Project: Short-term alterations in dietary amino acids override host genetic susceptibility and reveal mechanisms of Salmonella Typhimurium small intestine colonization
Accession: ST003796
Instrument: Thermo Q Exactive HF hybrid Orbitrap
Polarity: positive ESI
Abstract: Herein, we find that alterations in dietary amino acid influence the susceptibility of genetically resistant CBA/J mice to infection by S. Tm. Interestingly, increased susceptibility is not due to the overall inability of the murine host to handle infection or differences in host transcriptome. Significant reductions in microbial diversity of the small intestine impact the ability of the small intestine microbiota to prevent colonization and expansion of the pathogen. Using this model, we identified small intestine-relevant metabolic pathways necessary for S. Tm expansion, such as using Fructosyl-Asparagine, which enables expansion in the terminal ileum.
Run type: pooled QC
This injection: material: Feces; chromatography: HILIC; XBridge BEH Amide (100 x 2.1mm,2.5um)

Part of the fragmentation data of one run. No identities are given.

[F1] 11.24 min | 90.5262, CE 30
52.5074 : 106
56.9651 : 876
58.5050 : 337
59.0740 : 86
60.0446 : 170
67.5100 : 999
76.5152 : 319
78.4453 : 89

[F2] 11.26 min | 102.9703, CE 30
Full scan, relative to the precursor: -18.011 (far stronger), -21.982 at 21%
63.7253 : 444
77.4981 : 468
84.9600 : 999
89.3631 : 560

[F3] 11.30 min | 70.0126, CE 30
53.2405 : 62
56.9651 : 999
58.5049 : 376
67.5099 : 384

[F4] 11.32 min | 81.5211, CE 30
54.0343 : 33
56.9651 : 999
58.5049 : 572
67.5100 : 485
73.3429 : 30

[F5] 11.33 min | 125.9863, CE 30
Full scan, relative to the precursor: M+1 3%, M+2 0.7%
84.9602 : 999

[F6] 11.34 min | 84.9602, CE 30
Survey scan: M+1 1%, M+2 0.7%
56.9651 : 274
84.9602 : 999

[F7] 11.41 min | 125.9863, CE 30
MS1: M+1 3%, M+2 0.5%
84.9601 : 999
102.9704 : 30

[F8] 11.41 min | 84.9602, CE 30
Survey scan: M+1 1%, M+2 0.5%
56.9651 : 282
57.0338 : 7
72.9892 : 6
74.0603 : 6
84.9602 : 999

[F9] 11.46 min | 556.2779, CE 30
70.0651 : 971
84.0451 : 660
84.0809 : 468
86.0969 : 612
91.0260 : 374
101.8917 : 389
110.0715 : 999
547.2753 : 395

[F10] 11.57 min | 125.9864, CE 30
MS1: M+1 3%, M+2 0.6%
84.9602 : 999
102.9702 : 50

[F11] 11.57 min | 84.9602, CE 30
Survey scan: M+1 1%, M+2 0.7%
56.9651 : 299
68.0497 : 11
84.9602 : 999

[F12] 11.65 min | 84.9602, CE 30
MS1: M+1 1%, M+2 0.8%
50.9423 : 13
56.9651 : 273
84.9602 : 999

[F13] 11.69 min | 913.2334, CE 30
65.0125 : 30
70.0651 : 96
121.0283 : 41
167.0332 : 23
197.0440 : 39
204.0860 : 23
261.0274 : 49
274.0920 : 159
275.0941 : 24
291.0363 : 22
292.1024 : 27
321.0501 : 215
363.0602 : 100
381.0685 : 33
418.7357 : 22
423.0836 : 86
507.1024 : 76
525.1158 : 81
543.1193 : 34
585.0267 : 31
585.1345 : 999
645.1510 : 74
660.2779 : 29
747.1893 : 31
867.2234 : 58

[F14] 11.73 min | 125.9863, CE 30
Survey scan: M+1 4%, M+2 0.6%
84.9602 : 999
102.9704 : 69

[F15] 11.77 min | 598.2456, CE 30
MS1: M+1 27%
70.0654 : 285
95.0605 : 254
112.0871 : 269
142.8871 : 169
154.0969 : 258
190.0977 : 421
220.1076 : 241
238.1189 : 594
562.2199 : 610
580.2372 : 377
598.2405 : 999

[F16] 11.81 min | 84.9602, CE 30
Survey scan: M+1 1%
56.0582 : 17
56.9651 : 301
76.9169 : 16
84.9602 : 999

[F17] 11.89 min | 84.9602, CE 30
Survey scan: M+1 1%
55.0136 : 17
56.9651 : 301
84.9602 : 999

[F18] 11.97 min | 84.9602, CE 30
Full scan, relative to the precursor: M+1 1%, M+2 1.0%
56.9651 : 281
84.9602 : 999

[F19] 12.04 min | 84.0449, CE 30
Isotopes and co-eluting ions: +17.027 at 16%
56.0499 : 487
62.0236 : 38
84.0449 : 999

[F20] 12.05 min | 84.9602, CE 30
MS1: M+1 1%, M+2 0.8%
54.9175 : 21
56.9651 : 285
57.0581 : 18
62.0629 : 19
84.9602 : 999

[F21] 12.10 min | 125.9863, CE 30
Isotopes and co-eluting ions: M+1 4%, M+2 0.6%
84.9602 : 999
102.9704 : 57

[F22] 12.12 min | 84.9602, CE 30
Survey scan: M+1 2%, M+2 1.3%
56.9651 : 242
84.9602 : 999

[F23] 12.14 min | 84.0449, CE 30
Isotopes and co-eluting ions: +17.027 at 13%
56.0498 : 363
59.8957 : 39
69.8870 : 41
84.0449 : 999

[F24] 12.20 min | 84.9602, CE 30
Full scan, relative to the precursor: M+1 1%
56.9651 : 310
62.9630 : 23
68.0495 : 26
84.9602 : 999

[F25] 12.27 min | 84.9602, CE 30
53.0557 : 22
56.9650 : 283
68.0497 : 31
84.9602 : 999

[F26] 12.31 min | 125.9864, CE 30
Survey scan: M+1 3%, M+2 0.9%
84.9602 : 999
102.9705 : 68

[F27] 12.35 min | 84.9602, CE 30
56.9652 : 301
68.0492 : 40
83.0098 : 26
84.9602 : 999

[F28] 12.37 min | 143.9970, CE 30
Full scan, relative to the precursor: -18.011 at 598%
73.0284 : 476
84.9602 : 999
97.9916 : 74
102.9706 : 75

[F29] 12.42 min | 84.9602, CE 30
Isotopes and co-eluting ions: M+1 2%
51.9151 : 24
56.9651 : 247
57.0339 : 33
84.9602 : 999

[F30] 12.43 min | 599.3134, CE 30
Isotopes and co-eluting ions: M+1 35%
84.0811 : 567
124.8622 : 171
179.1185 : 235
255.1332 : 243
275.2091 : 239
353.2209 : 221
469.6638 : 199
509.2618 : 154
563.2918 : 471
581.3018 : 510
599.3125 : 999

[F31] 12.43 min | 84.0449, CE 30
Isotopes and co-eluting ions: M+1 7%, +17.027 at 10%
56.0499 : 401
64.9562 : 34
84.0449 : 999

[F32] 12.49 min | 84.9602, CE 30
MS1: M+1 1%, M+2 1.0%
56.9651 : 263
68.0496 : 50
84.9602 : 999

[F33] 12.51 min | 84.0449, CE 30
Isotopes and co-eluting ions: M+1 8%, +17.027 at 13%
56.0498 : 466
84.0449 : 999

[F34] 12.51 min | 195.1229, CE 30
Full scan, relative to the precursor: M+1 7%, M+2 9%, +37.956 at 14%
65.4742 : 121
78.2867 : 115
89.0600 : 999
108.4394 : 140
111.4432 : 132
195.1212 : 257

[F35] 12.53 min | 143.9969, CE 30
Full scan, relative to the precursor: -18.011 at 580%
73.0284 : 479
84.9602 : 999
97.9912 : 76

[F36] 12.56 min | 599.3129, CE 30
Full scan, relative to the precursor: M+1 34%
52.9414 : 151
81.0356 : 164
84.0815 : 561
121.9399 : 155
149.1062 : 171
175.8154 : 171
210.0946 : 294
225.1248 : 172
255.1365 : 195
383.2288 : 186
461.2407 : 168
491.2570 : 218
545.2828 : 334
563.2932 : 324
581.3024 : 589
599.3134 : 999

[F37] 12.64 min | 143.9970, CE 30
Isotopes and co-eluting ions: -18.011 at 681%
51.2570 : 85
70.7017 : 81
73.0285 : 562
84.9603 : 999
105.3240 : 84
108.9482 : 80

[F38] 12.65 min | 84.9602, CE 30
56.9651 : 325
68.0496 : 42
84.9602 : 999

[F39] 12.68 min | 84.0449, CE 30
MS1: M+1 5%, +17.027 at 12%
56.0498 : 420
84.0448 : 999

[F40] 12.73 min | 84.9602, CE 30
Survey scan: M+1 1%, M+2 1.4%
56.9652 : 295
65.0942 : 29
84.9602 : 999
